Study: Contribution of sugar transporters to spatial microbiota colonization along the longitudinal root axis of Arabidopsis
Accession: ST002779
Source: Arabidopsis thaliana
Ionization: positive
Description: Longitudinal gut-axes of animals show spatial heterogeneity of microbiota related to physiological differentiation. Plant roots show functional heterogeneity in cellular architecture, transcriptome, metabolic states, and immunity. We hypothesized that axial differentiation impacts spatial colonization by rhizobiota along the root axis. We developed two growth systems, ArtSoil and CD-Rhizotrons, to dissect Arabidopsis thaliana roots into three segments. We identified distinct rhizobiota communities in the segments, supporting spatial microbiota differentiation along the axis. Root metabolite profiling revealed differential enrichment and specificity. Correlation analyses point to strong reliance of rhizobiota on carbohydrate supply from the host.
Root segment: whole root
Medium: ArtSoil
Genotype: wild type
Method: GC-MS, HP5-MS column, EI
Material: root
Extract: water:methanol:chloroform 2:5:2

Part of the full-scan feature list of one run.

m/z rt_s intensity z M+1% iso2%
327.028 1376 8.7e3 - - -
192.994 1376 4.2e3 - - -
326.963 1376 4.1e3 - - -
327.022 1377 9.4e3 1 33 -
343.025 1378 3.9e3 - - -
217.092 1378 6.8e3 - - -
255.013 1379 3.5e3 - - -
482.386 1379 9.5e3 1 44 11
192.992 1379 4.1e3 - - -
217.089 1381 6.3e3 - - -
192.991 1383 4.3e3 - - -
297.129 1384 5.3e3 1 29 -
328.028 1384 3.2e3 - - -
346.083 1388 3.4e3 - - -
403.037 1389 3.1e3 - - -
175.145 1390 6.2e3 1 19 -
233.221 1390 3.8e3 1 28 -
115.053 1390 3.3e3 - - -
214.167 1390 3.3e3 - - -
289.282 1390 3.3e3 1 31 -
95.084 1390 2.3e4 1 12 -
105.068 1390 2.1e4 - - -
145.099 1390 2.1e4 - - -
81.069 1390 1.9e4 - - -
121.099 1390 1.9e4 - - -
107.084 1390 1.8e4 - - -
255.207 1390 1.7e4 1 22 7
109.099 1390 1.4e4 1 15 -
161.130 1390 1.3e4 - - -
135.114 1390 1.2e4 - - -
261.254 1390 1.0e4 1 24 -
160.122 1390 1.0e4 - - -
213.161 1390 1.0e4 - - -
67.053 1390 9.9e3 1 12 -
130.074 1390 9.2e3 - - -
120.091 1390 8.3e3 - - -
117.067 1390 7.8e3 - - -
203.176 1390 7.0e3 1 19 -
123.115 1390 6.9e3 1 16 -
217.191 1390 6.9e3 1 21 -
